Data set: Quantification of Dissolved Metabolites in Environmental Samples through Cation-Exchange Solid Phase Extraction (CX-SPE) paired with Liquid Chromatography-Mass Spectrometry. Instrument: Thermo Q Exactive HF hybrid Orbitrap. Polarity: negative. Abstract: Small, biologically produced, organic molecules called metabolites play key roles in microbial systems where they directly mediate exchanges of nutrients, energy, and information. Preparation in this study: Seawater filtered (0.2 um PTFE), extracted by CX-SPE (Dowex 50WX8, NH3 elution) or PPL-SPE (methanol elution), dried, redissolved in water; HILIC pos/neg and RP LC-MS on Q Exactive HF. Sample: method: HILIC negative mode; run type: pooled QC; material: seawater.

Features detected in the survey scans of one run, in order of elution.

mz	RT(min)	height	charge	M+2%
233.104	9.03	3.8e4	-	-
136.936	9.05	5.0e4	-	-
138.984	9.05	5.0e4	-	-
217.108	9.06	8.2e4	-	-
111.019	9.08	1.5e5	-	-
94.004	9.08	5.9e4	-	-
153.030	9.08	3.7e4	-	-
61.009	9.08	3.6e4	-	-
138.985	9.09	8.5e4	-	-
98.035	9.09	6.5e4	-	-
100.960	9.09	4.0e4	-	-
136.051	9.11	3.4e5	-	-
147.067	9.11	2.4e5	-	-
122.035	9.11	2.4e5	-	-
138.067	9.11	1.9e5	-	-
177.078	9.11	1.9e5	-	-
111.055	9.11	1.8e5	-	-
65.997	9.11	1.8e5	-	-
105.018	9.11	1.1e5	-	-
161.046	9.11	1.1e5	-	-
134.072	9.11	1.1e5	-	-
119.024	9.11	1.0e5	-	-
210.079	9.11	9.6e4	-	-
108.039	9.11	8.9e4	-	-
119.061	9.11	8.3e4	-	-
110.043	9.11	6.7e4	-	-
158.072	9.11	6.6e4	-	-
142.040	9.11	6.0e4	-	-
162.030	9.11	5.6e4	-	-
188.057	9.11	5.6e4	-	-
79.029	9.11	4.5e4	-	-
178.062	9.11	4.1e4	-	-
137.071	9.11	3.9e4	-	-
90.009	9.13	2.4e5	-	-
198.079	9.13	2.0e5	-	-
172.062	9.13	1.5e5	-	-
159.968	9.13	1.2e5	-	-
161.083	9.13	1.2e5	-	-
116.025	9.13	1.2e5	-	-
202.073	9.13	1.2e5	-	-
89.014	9.13	1.1e5	-	-
200.094	9.13	1.1e5	-	-
135.056	9.13	1.0e5	-	-
156.056	9.13	1.0e5	-	-
183.067	9.13	9.6e4	-	-
225.090	9.13	9.6e4	-	-
162.078	9.13	7.8e4	-	-
230.105	9.13	7.5e4	-	-
211.074	9.13	6.4e4	-	-
243.100	9.13	5.8e4	-	-
155.036	9.13	5.7e4	-	-
115.029	9.13	5.4e4	-	-
182.994	9.13	5.3e4	-	-
199.961	9.13	5.2e4	-	-
389.930	9.13	5.0e4	-	-
199.074	9.13	4.8e4	-	-
205.073	9.13	4.7e4	-	-
122.955	9.13	4.7e4	-	-
148.062	9.13	4.7e4	-	-
193.073	9.13	4.6e4	-	-
197.083	9.13	4.3e4	-	-
158.035	9.13	4.3e4	-	-
241.085	9.13	4.3e4	-	-
132.020	9.13	3.8e4	-	-
170.046	9.13	3.7e4	-	-
147.056	9.13	3.7e4	-	-
226.074	9.13	3.7e4	-	-
187.081	9.13	3.7e4	-	-
349.075	9.14	9.4e4	-	-
125.899	9.14	8.5e4	-	-
327.031	9.14	5.8e4	-	-
122.072	9.14	4.4e4	-	-
234.042	9.14	4.1e4	-	-
79.956	9.16	3.6e5	-	-
122.967	9.16	2.2e5	-	-
311.953	9.16	6.9e4	-	-
222.965	9.17	8.3e4	-	-
134.972	9.17	5.0e4	-	-
61.017	9.19	1.3e5	-	-
165.040	9.20	6.9e4	-	-
180.066	9.22	2.7e5	-	-
227.441	9.22	4.4e4	-	-
127.076	9.24	1.2e5	-	-
377.984	9.24	5.1e4	-	-
173.957	9.25	3.3e5	1	-
149.046	9.25	1.5e5	-	-
94.963	9.25	5.9e4	-	-
61.004	9.27	5.1e4	-	-
212.018	9.27	5.0e4	-	-
182.046	9.27	5.0e4	-	-
187.073	9.27	4.2e4	-	-
252.101	9.27	3.8e4	-	-
155.946	9.28	1.6e5	-	-
162.960	9.28	1.0e5	-	-
132.030	9.28	9.2e4	-	-
156.944	9.30	1.1e5	-	-
123.970	9.30	8.5e4	-	-
166.014	9.30	4.1e4	-	-
84.044	9.31	4.5e4	-	-
114.055	9.35	1.3e5	-	-
